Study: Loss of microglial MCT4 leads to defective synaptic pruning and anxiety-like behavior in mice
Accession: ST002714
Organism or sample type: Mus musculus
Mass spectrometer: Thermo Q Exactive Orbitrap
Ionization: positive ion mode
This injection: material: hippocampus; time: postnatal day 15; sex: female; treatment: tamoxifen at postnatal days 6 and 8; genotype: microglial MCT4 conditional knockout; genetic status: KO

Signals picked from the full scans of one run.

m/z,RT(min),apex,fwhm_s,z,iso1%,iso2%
168.963,1.52,3.6e4,3,-,-,-
199.076,1.52,3.4e4,15,-,-,-
87.055,1.52,3.3e4,4,-,-,-
97.534,1.52,3.2e4,4,-,-,-
169.007,1.52,3.1e4,3,-,-,-
98.016,1.53,9.0e4,52,-,-,-
138.055,1.53,2.8e4,4,-,-,-
186.956,1.53,5.4e5,45,-,-,-
271.916,1.53,5.2e5,46,-,-,-
114.964,1.53,3.8e5,54,-,-,-
139.964,1.53,3.7e5,53,-,-,-
176.972,1.53,3.7e5,32,-,-,-
148.977,1.53,3.4e5,44,-,-,-
114.972,1.53,2.5e5,54,-,-,-
112.967,1.53,1.8e5,58,-,-,-
276.897,1.53,1.3e5,20,-,-,-
134.973,1.53,1.1e5,53,-,-,-
156.966,1.53,9.7e4,45,-,-,-
90.529,1.53,7.3e4,10,-,-,-
417.847,1.53,6.1e4,39,-,-,-
319.114,1.53,4.7e4,6,-,-,-
137.096,1.53,4.6e4,14,-,-,-
288.891,1.53,4.5e4,8,-,-,-
286.855,1.53,4.3e4,5,-,-,-
129.959,1.53,3.9e4,10,-,-,-
183.138,1.53,3.8e4,12,-,-,-
143.011,1.53,3.7e4,13,-,-,-
101.509,1.53,3.6e4,10,-,-,-
133.979,1.53,3.2e4,4,-,-,-
380.887,1.53,3.2e4,5,-,-,-
294.000,1.53,3.0e4,2,-,-,-
143.963,1.53,2.9e4,3,-,-,-
316.915,1.53,2.8e4,3,-,-,-
128.071,1.54,5.5e4,51,-,-,-
138.986,1.54,3.7e4,11,-,-,-
85.029,1.54,3.2e4,6,-,-,-
78.500,1.54,3.1e4,3,-,-,-
133.927,1.54,2.7e4,3,-,-,-
70.514,1.55,5.1e4,11,-,-,-
110.016,1.56,1.5e5,6,-,-,-
73.532,1.56,4.2e4,8,-,-,-
184.961,1.56,4.2e4,29,-,-,-
391.284,1.56,3.6e4,7,-,-,-
109.065,1.56,2.7e4,5,-,-,-
227.983,1.56,1.3e5,49,-,-,-
197.993,1.56,5.1e4,16,-,-,-
112.956,1.56,3.1e4,4,-,-,-
189.980,1.56,3.0e4,1,-,-,-
168.010,1.56,2.9e4,3,-,-,-
208.944,1.56,2.6e4,3,-,-,-
139.982,1.57,3.8e5,42,-,-,-
104.107,1.57,7.5e4,8,-,-,-
204.967,1.57,6.7e4,7,-,-,-
382.837,1.57,5.5e4,11,-,-,-
187.133,1.57,3.7e4,6,-,-,-
115.029,1.57,3.5e4,4,-,-,-
264.873,1.57,3.1e4,2,-,-,-
169.998,1.57,3.1e4,4,-,-,-
72.937,1.57,2.7e5,31,-,-,-
183.985,1.57,1.1e5,3,-,-,-
141.965,1.57,4.6e4,11,-,-,-
182.962,1.57,3.7e4,9,-,-,-
122.060,1.57,2.5e4,3,-,-,-
111.023,1.58,9.0e4,10,-,-,-
131.979,1.58,4.2e4,6,-,-,-
199.133,1.58,3.9e4,11,-,-,-
157.123,1.58,3.1e4,3,-,-,-
140.982,1.58,2.6e4,2,-,-,-
167.977,1.59,4.3e4,7,-,-,-
288.942,1.59,4.1e4,1,-,-,-
77.999,1.60,5.9e5,54,-,-,-
173.079,1.60,3.7e4,3,-,-,-
138.055,1.60,3.6e4,2,-,-,-
237.955,1.60,3.2e4,3,-,-,-
236.939,1.61,1.5e5,33,-,-,-
241.216,1.61,4.5e4,38,-,-,-
69.070,1.61,3.0e4,3,-,-,-
72.045,1.61,3.0e4,4,-,-,-
169.998,1.61,2.8e4,2,-,-,-
152.057,1.61,2.7e4,4,-,-,-
100.510,1.61,2.5e5,52,-,-,-
98.509,1.61,1.2e5,5,-,-,-
182.977,1.61,1.1e5,28,-,-,-
159.962,1.61,6.1e4,23,-,-,-
141.953,1.61,5.6e4,6,-,-,-
142.978,1.61,4.9e4,3,-,-,-
173.117,1.61,4.4e4,27,-,-,-
125.964,1.61,3.9e4,2,-,-,-
181.084,1.61,3.7e4,6,-,-,-
259.894,1.61,3.1e4,4,-,-,-
140.991,1.61,3.1e4,5,-,-,-
185.154,1.61,2.7e4,3,-,-,-
117.960,1.62,1.2e5,51,-,-,-
225.131,1.62,4.6e4,9,-,-,-
227.201,1.63,4.8e4,44,-,-,-
145.990,1.63,4.7e4,5,-,-,-
286.855,1.63,2.7e4,2,-,-,-
98.515,1.63,1.4e5,8,-,-,-
132.066,1.63,2.7e4,2,-,-,-
224.128,1.64,3.5e5,9,-,-,-
